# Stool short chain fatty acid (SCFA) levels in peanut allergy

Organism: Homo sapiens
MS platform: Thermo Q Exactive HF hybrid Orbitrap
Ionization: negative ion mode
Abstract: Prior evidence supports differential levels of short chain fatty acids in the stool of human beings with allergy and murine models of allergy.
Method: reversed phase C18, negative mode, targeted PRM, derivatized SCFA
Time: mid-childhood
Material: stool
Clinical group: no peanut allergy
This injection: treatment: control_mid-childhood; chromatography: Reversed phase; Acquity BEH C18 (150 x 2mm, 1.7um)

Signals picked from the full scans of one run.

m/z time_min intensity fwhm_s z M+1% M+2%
397.2233 10.66 6.5e3 3 - - -
315.0581 10.66 6.3e3 3 - - -
248.0800 10.66 5.1e3 6 - - -
352.0920 10.67 3.8e3 3 - - -
157.8714 10.67 5.6e3 3 - - -
322.8933 10.67 4.0e3 6 - - -
188.9325 10.67 3.7e3 4 - - -
347.0999 10.68 1.1e4 3 - - -
273.9235 10.68 4.3e3 21 - - -
254.8921 10.68 3.8e3 3 - - -
398.0971 10.69 1.3e4 3 - - -
320.0809 10.69 8.7e3 3 - - -
265.0308 10.69 3.7e3 2 - - -
280.0440 10.69 9.2e3 3 - - -
377.1586 10.69 4.6e3 2 - - -
339.1814 10.69 4.0e3 3 - - -
240.1261 10.69 3.7e3 10 - - -
449.1199 10.69 6.6e3 3 - - -
414.1503 10.69 5.0e3 4 - - -
309.1710 10.70 2.3e4 4 1 20 -
311.1325 10.70 1.5e4 13 1 20 -
375.1817 10.71 5.5e3 6 - - -
260.1826 10.71 4.9e3 3 - - -
300.1523 10.71 3.9e3 2 - - -
265.1810 10.71 4.7e3 3 - - -
263.8895 10.71 3.8e3 16 - - -
157.8713 10.72 5.3e3 5 - - -
365.8893 10.72 4.4e3 4 - - -
319.0800 10.72 4.1e3 4 - - -
207.1023 10.72 1.5e4 5 - - -
159.8930 10.72 3.9e3 8 - - -
171.8311 10.72 7.1e3 2 - - -
314.1518 10.72 5.4e3 15 - - -
445.8318 10.72 4.1e3 17 - - -
235.9908 10.73 7.9e3 4 - - -
174.9967 10.73 5.1e3 4 - - -
336.8561 10.73 4.0e3 4 - - -
171.8311 10.74 5.0e3 2 - - -
174.0013 10.74 3.9e3 7 - - -
352.8723 10.74 3.8e3 6 - - -
255.1511 10.74 1.7e4 3 - - -
322.0658 10.74 1.1e4 3 - - -
152.0218 10.74 4.2e3 2 - - -
417.9253 10.74 3.9e3 17 - - -
343.1753 10.75 6.0e3 15 - - -
218.0568 10.75 5.3e3 2 - - -
397.0905 10.75 4.8e3 2 - - -
211.0972 10.75 1.3e4 5 - - -
229.1444 10.75 1.1e4 4 - - -
207.0506 10.75 3.8e3 3 - - -
443.1436 10.76 4.6e3 1 - - -
171.8306 10.77 5.7e3 8 - - -
287.2230 10.77 4.4e3 2 - - -
324.8589 10.77 3.8e3 7 - - -
422.1838 10.77 1.7e4 3 1 25 -
284.9248 10.77 4.1e3 19 - - -
342.1826 10.77 1.6e4 16 - - -
313.1157 10.77 1.2e4 3 - - -
347.0104 10.77 6.4e3 2 - - -
296.1253 10.77 4.7e3 2 - - -
228.9939 10.77 3.8e3 3 - - -
286.0965 10.78 1.3e4 3 - - -
185.1176 10.78 5.8e3 12 - - -
349.0082 10.78 5.4e3 3 - - -
186.9334 10.78 4.4e3 7 - - -
288.0936 10.78 4.4e3 2 - - -
380.1597 10.78 4.0e3 9 - - -
364.1129 10.78 1.8e4 3 - - -
318.0265 10.78 9.0e3 4 - - -
235.9907 10.78 8.9e3 3 - - -
325.2885 10.78 6.7e3 3 - - -
174.9967 10.78 5.4e3 4 - - -
315.1812 10.78 5.3e3 3 - - -
345.8643 10.78 3.9e3 10 - - -
327.8593 10.78 3.9e3 17 - - -
188.9325 10.78 3.7e3 4 - - -
345.2072 10.79 5.3e3 2 - - -
314.8509 10.79 3.8e3 2 - - -
180.0408 10.79 3.6e3 8 - - -
162.9816 10.79 3.7e3 3 - - -
232.7638 10.80 3.9e3 9 - - -
356.8880 10.80 3.7e3 5 - - -
436.1014 10.80 1.2e4 2 - - -
157.8715 10.80 5.1e3 7 - - -
330.9587 10.81 5.5e3 3 - - -
440.1270 10.82 5.3e3 3 - - -
357.1744 10.83 1.8e4 5 1 22 -
372.1395 10.83 1.2e4 2 - - -
389.1298 10.83 4.6e3 2 - - -
229.9007 10.83 4.3e3 3 - - -
191.1072 10.83 3.8e3 4 - - -
326.1340 10.84 7.3e3 2 - - -
174.9967 10.84 5.7e3 7 - - -
458.8619 10.84 4.0e3 10 - - -
369.1207 10.84 8.2e3 3 - - -
365.8891 10.84 5.4e3 4 - - -
341.1428 10.85 5.1e3 9 - - -
156.8940 10.85 4.0e3 3 - - -
323.9007 10.85 3.7e3 9 - - -
323.1153 10.85 7.5e3 3 - - -
437.1081 10.85 6.2e3 2 - - -
273.9235 10.85 3.9e3 11 - - -
160.9146 10.85 3.9e3 8 - - -
185.0061 10.85 3.6e3 3 - - -
327.1445 10.86 3.9e3 4 - - -
266.9479 10.86 4.2e3 2 - - -
241.1444 10.86 3.8e3 4 - - -
343.0798 10.87 8.4e3 3 - - -
237.9447 10.87 5.7e3 3 - - -
168.8355 10.87 4.2e3 5 - - -
272.0446 10.88 8.6e3 3 - - -
171.8312 10.88 7.6e3 8 - - -
299.0634 10.88 6.3e3 3 - - -
239.1287 10.88 3.7e3 5 - - -
187.1333 10.88 1.1e4 5 - - -
449.1502 10.88 6.9e3 3 - - -
184.8950 10.88 4.5e3 49 - - -
307.0801 10.88 1.7e4 4 - - -
385.8738 10.89 3.9e3 4 - - -
175.8866 10.89 3.7e3 8 - - -
356.2292 10.89 1.9e4 3 1 14 -
351.1240 10.89 9.7e3 3 - - -
235.9906 10.89 9.6e3 7 - - -
305.1186 10.89 6.6e3 2 - - -
256.8895 10.89 4.4e3 5 - - -
464.2767 10.90 7.4e3 3 - - -
271.1917 10.90 5.2e3 4 - - -
341.1294 10.90 1.8e4 3 - - -
314.1108 10.90 1.2e4 3 - - -
325.2888 10.90 1.0e4 6 - - -
422.1837 10.91 1.7e4 3 1 23 -
316.1076 10.91 5.5e3 2 - - -
454.8500 10.91 3.8e3 9 - - -
358.2450 10.91 8.0e3 2 - - -
169.8343 10.91 4.6e3 2 - - -
185.0813 10.91 3.8e3 4 - - -
355.1118 10.91 3.7e3 2 - - -
235.8627 10.92 8.4e3 7 - - -
365.8891 10.92 5.0e3 5 - - -
481.0425 10.93 4.5e3 2 - - -
275.1152 10.93 3.8e3 2 - - -
456.8660 10.93 3.8e3 4 - - -
413.1585 10.93 1.4e4 3 - - -
321.1208 10.93 3.9e3 2 - - -
384.1465 10.94 4.1e3 2 - - -
171.8310 10.94 7.6e3 2 - - -
166.0138 10.94 4.0e3 3 - - -
235.0975 10.94 3.9e3 3 - - -
265.1423 10.95 1.8e4 3 - - -
235.9902 10.95 9.2e3 5 - - -
481.1460 10.95 4.0e3 3 - - -
333.1298 10.95 4.2e3 2 - - -
414.1619 10.95 4.1e3 2 - - -
385.1693 10.95 3.9e3 4 - - -
421.1727 10.96 3.7e3 3 - - -
352.8723 10.96 3.8e3 3 - - -
157.8715 10.97 4.4e3 4 - - -
191.1072 10.97 4.4e3 7 - - -
